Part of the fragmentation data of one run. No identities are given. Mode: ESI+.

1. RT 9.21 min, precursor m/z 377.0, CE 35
strong (>30%): 309.0
medium (5-30%): 308.0

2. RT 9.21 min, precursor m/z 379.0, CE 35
strong (>30%): 310.0 310.9

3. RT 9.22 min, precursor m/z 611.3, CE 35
strong (>30%): 397.2 398.2 399.2 448.2 449.2 450.2 578.3
medium (5-30%): 195.1 437.2 579.3

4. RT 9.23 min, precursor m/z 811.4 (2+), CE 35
strong (>30%): 680.2 736.3 737.0
medium (5-30%): 666.5 681.0 723.0 788.2 1066.5 1164.5 1165.5

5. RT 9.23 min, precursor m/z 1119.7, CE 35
strong (>30%): 884.2

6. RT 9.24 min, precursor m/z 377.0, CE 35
strong (>30%): 308.0 309.0

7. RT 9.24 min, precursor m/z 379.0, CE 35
strong (>30%): 310.0 311.0

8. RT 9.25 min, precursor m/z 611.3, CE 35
strong (>30%): 397.3 398.3 448.2 449.2
medium (5-30%): 195.2 366.3 399.3 437.1 450.3 578.3

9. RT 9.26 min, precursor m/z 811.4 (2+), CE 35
strong (>30%): 680.1 736.6
medium (5-30%): 666.1 681.1 722.7 737.4 788.2 793.5 1164.6 1165.6

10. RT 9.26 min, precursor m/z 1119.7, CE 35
strong (>30%): 649.5 887.9

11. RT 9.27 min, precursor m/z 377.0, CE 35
strong (>30%): 309.0
medium (5-30%): 308.0

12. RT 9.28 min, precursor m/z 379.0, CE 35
strong (>30%): 311.0
medium (5-30%): 310.0

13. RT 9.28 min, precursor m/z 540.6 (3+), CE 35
strong (>30%): 382.3 440.2 512.1 523.2 532.4 736.4
medium (5-30%): 320.9 329.8 427.2 521.9

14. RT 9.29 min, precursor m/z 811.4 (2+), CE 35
strong (>30%): 680.1 736.6
medium (5-30%): 666.5 681.0 722.7 737.4 788.1 1065.5 1164.6 1165.6

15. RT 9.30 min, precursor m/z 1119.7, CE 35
strong (>30%): 484.9

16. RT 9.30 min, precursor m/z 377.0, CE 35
strong (>30%): 308.0 309.0

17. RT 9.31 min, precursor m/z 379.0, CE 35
strong (>30%): 310.1 311.1

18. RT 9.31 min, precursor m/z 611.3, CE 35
strong (>30%): 397.3 398.3 448.2 449.2 578.3
medium (5-30%): 195.1 366.2 399.4 437.2 450.1

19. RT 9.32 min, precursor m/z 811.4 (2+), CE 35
strong (>30%): 680.5 736.7 737.4
medium (5-30%): 666.2 679.8 722.9 788.3 793.3 1164.6 1165.6

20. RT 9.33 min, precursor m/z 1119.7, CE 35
strong (>30%): 940.1
medium (5-30%): 431.3

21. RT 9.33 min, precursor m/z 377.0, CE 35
strong (>30%): 308.9
medium (5-30%): 308.0

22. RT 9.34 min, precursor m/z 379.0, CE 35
strong (>30%): 310.1 311.0

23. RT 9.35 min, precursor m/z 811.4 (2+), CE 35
strong (>30%): 680.1 736.6
medium (5-30%): 665.9 681.0 722.6 737.4 788.2 1164.5 1165.6 1221.6

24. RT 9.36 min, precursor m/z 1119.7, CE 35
strong (>30%): 666.5 960.6 1092.8
medium (5-30%): 1092.0

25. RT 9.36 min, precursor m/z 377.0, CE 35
strong (>30%): 308.1 309.0

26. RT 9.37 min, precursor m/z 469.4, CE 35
strong (>30%): 339.5 349.3 359.1 371.1 394.1 418.1 450.9
medium (5-30%): 297.9 357.0 423.6

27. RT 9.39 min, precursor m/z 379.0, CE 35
strong (>30%): 311.0
medium (5-30%): 310.0

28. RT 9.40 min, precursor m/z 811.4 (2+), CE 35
strong (>30%): 680.4 737.0
medium (5-30%): 666.2 679.8 723.1 736.4 788.3 1164.5 1165.6 1222.5

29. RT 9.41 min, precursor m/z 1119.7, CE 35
strong (>30%): 483.4 1033.4 1101.8

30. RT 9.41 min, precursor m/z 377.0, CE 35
strong (>30%): 309.1
medium (5-30%): 308.0

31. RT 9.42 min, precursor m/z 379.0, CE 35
strong (>30%): 310.0 311.0

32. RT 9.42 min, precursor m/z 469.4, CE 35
strong (>30%): 150.2 351.7 368.9 370.9 410.1 410.8 423.0 435.4 451.0
medium (5-30%): 293.1

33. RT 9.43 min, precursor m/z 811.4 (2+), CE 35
strong (>30%): 680.2 736.7
medium (5-30%): 666.4 681.0 722.8 737.4 788.3 793.7 1164.6 1165.6

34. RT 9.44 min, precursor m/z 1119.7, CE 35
strong (>30%): 1075.5

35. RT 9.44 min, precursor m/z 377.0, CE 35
strong (>30%): 308.0 309.0

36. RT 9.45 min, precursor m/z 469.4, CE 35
strong (>30%): 348.2 371.5 427.9
medium (5-30%): 275.1 390.7 405.0 407.1 425.0 440.0 451.1

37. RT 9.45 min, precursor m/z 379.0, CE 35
strong (>30%): 311.0
medium (5-30%): 310.0

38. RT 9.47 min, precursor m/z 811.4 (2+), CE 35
strong (>30%): 680.5 736.7
medium (5-30%): 666.5 679.8 722.7 737.5 788.7 793.6 1164.6 1165.6

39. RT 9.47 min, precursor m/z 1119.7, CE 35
strong (>30%): 912.4 1020.6 1091.6

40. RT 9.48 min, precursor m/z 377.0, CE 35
strong (>30%): 309.0
medium (5-30%): 308.0

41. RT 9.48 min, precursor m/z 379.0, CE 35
strong (>30%): 310.0 311.0

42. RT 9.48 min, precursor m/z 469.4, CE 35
strong (>30%): 370.9 371.5 395.3 409.8 423.3 427.9 437.0 450.9 453.2
medium (5-30%): 235.1

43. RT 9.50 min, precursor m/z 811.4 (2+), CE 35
strong (>30%): 680.4 736.6
medium (5-30%): 666.1 679.8 722.7 737.4 788.2 1065.5 1164.5 1165.6

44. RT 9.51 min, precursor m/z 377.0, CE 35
strong (>30%): 308.1 309.0

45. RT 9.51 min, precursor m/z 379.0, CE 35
strong (>30%): 310.0 311.0

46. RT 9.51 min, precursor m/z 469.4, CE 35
strong (>30%): 222.4 307.1 329.0 351.0 354.9 406.8 410.1 428.8 433.2 452.1

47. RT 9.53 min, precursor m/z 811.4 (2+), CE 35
strong (>30%): 680.1 736.7
medium (5-30%): 666.6 681.0 723.1 737.4 788.5 1164.5 1165.6 1222.5

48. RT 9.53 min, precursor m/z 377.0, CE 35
strong (>30%): 308.1 309.0

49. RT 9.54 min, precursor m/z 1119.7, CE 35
strong (>30%): 960.9

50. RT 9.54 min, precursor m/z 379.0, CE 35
strong (>30%): 310.0 311.0

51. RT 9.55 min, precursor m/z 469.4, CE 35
strong (>30%): 289.0 366.1 371.2 422.4 427.7 434.2 439.2 451.3
medium (5-30%): 324.4 357.1

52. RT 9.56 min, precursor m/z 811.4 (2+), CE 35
strong (>30%): 680.2 736.9
medium (5-30%): 666.6 681.0 723.0 788.6 794.0 1066.5 1164.7 1165.6

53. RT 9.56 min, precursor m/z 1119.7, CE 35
strong (>30%): 649.6

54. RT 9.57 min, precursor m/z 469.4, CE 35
strong (>30%): 283.3 349.0 379.1 423.2 425.2 427.9 436.0 444.0 454.1
medium (5-30%): 393.1

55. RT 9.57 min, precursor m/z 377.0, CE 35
strong (>30%): 308.0 309.0

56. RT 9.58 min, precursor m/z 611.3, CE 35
strong (>30%): 397.2 398.2 448.3 449.3 578.3
medium (5-30%): 195.1 366.2 399.3 437.2 450.3

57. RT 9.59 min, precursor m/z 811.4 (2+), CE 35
strong (>30%): 680.1 736.6
medium (5-30%): 666.1 681.0 723.0 737.4 788.1 793.5 1164.5 1165.6

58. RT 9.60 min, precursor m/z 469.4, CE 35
strong (>30%): 325.0 370.9 428.0 450.8 454.9
medium (5-30%): 147.2 357.0 379.1 413.3 423.3

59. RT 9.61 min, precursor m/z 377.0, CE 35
strong (>30%): 308.0 309.0

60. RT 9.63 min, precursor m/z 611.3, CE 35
strong (>30%): 397.3 398.3 448.2 449.2
medium (5-30%): 195.1 366.2 399.3 437.2 450.3 578.3

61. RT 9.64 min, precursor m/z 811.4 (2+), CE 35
strong (>30%): 680.1 736.6
medium (5-30%): 666.5 680.9 722.7 737.5 788.2 793.4 1164.5 1165.6

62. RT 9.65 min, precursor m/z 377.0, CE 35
strong (>30%): 308.0 309.0

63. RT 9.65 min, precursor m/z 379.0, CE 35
strong (>30%): 310.0 311.0

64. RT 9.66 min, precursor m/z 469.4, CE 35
strong (>30%): 371.1 408.9 433.2 451.0 452.3
medium (5-30%): 281.3 334.9 388.9 439.1 445.9

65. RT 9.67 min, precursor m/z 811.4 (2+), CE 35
strong (>30%): 680.1 736.6
medium (5-30%): 666.4 681.0 722.6 737.4 787.8 788.6 1164.6 1165.5

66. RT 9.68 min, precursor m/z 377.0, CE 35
strong (>30%): 308.0 309.0

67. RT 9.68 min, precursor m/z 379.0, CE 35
strong (>30%): 311.0
medium (5-30%): 310.0

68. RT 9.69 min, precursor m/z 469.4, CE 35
strong (>30%): 311.4 408.9 423.0 451.3 452.1 454.5
medium (5-30%): 316.1 424.1 434.2 440.7

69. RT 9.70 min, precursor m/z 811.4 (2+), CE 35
strong (>30%): 680.2 736.7
medium (5-30%): 666.2 680.9 722.8 737.5 788.1 788.8 1164.5 1165.6

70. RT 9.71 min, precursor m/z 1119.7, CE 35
strong (>30%): 1101.5
medium (5-30%): 888.3

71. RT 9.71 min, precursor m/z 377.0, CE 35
strong (>30%): 309.1
medium (5-30%): 308.0

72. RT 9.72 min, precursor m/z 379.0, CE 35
strong (>30%): 310.0 311.0

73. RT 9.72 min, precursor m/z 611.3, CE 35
strong (>30%): 397.3 398.3 448.2 449.2
medium (5-30%): 195.1 366.2 399.3 437.2 450.2 578.4

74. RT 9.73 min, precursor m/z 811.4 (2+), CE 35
strong (>30%): 680.1 736.3 737.0
medium (5-30%): 666.5 681.1 722.6 787.8 788.5 1164.6 1165.6

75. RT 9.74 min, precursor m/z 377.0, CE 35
strong (>30%): 309.0
medium (5-30%): 308.0

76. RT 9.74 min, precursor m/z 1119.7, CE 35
strong (>30%): 677.2
medium (5-30%): 962.9

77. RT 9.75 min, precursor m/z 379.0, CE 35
strong (>30%): 311.0
medium (5-30%): 310.0

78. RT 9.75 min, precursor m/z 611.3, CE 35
strong (>30%): 397.2 398.2 448.3 449.2 578.3
medium (5-30%): 195.1 366.2 399.3 437.2 450.3

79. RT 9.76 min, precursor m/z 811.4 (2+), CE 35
strong (>30%): 680.1 736.3 736.9
medium (5-30%): 666.5 681.0 723.1 737.6 788.5 1164.7 1165.6

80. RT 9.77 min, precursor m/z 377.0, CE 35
strong (>30%): 308.1 309.0

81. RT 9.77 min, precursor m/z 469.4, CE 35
strong (>30%): 307.2 323.2 335.1 360.4 371.1 422.9 423.9 445.2 450.9 460.0

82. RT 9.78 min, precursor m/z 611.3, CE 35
strong (>30%): 397.2 398.3 399.3 448.3 449.2 450.3 578.3
medium (5-30%): 195.1 437.2 579.4

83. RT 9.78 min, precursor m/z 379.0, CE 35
strong (>30%): 311.0
medium (5-30%): 310.0

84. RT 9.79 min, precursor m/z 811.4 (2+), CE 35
strong (>30%): 680.2 736.7
medium (5-30%): 665.9 666.5 681.0 723.1 737.5 788.2 1164.5 1165.5

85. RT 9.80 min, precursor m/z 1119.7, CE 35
strong (>30%): 1008.3 1031.2
medium (5-30%): 1092.6

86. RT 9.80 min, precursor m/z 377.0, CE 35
strong (>30%): 308.0 309.0

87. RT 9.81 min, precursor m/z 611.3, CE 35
strong (>30%): 397.3 398.2 448.2 449.2 450.3
medium (5-30%): 195.1 366.2 399.3 437.3 578.3

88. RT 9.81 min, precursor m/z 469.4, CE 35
strong (>30%): 451.0
medium (5-30%): 289.3 298.3 335.2 340.1 349.0 366.7 369.1 394.0 428.1

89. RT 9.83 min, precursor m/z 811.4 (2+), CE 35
strong (>30%): 680.1 736.6
medium (5-30%): 666.1 680.9 722.7 737.5 788.1 1065.5 1164.5 1165.6

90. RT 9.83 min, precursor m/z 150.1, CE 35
strong (>30%): 104.2 133.0
weak (<5%): 102.2

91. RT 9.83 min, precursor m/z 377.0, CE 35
strong (>30%): 308.0 309.0

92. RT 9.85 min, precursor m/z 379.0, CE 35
strong (>30%): 310.1 311.0

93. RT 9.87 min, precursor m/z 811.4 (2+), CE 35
strong (>30%): 680.1 736.7
medium (5-30%): 666.1 680.9 722.6 788.1 801.8 1164.5 1165.5 1221.6

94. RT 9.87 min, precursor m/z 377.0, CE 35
strong (>30%): 309.0
medium (5-30%): 308.0

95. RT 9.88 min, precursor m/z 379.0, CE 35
strong (>30%): 311.0
medium (5-30%): 310.0

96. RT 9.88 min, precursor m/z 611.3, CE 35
strong (>30%): 397.3 398.3 448.2 449.2 578.3
medium (5-30%): 195.1 366.3 399.3 437.1 450.2

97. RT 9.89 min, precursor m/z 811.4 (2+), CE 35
strong (>30%): 680.6 736.6
medium (5-30%): 666.2 679.8 723.0 737.5 788.2 793.8 1164.5 1165.6

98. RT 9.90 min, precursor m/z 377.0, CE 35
strong (>30%): 308.0 309.0

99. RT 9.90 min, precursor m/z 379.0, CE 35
strong (>30%): 311.0
medium (5-30%): 310.0

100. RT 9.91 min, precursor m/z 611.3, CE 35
strong (>30%): 397.3 398.3 448.2 449.2 578.2
medium (5-30%): 195.1 399.3 437.2 450.2 579.4

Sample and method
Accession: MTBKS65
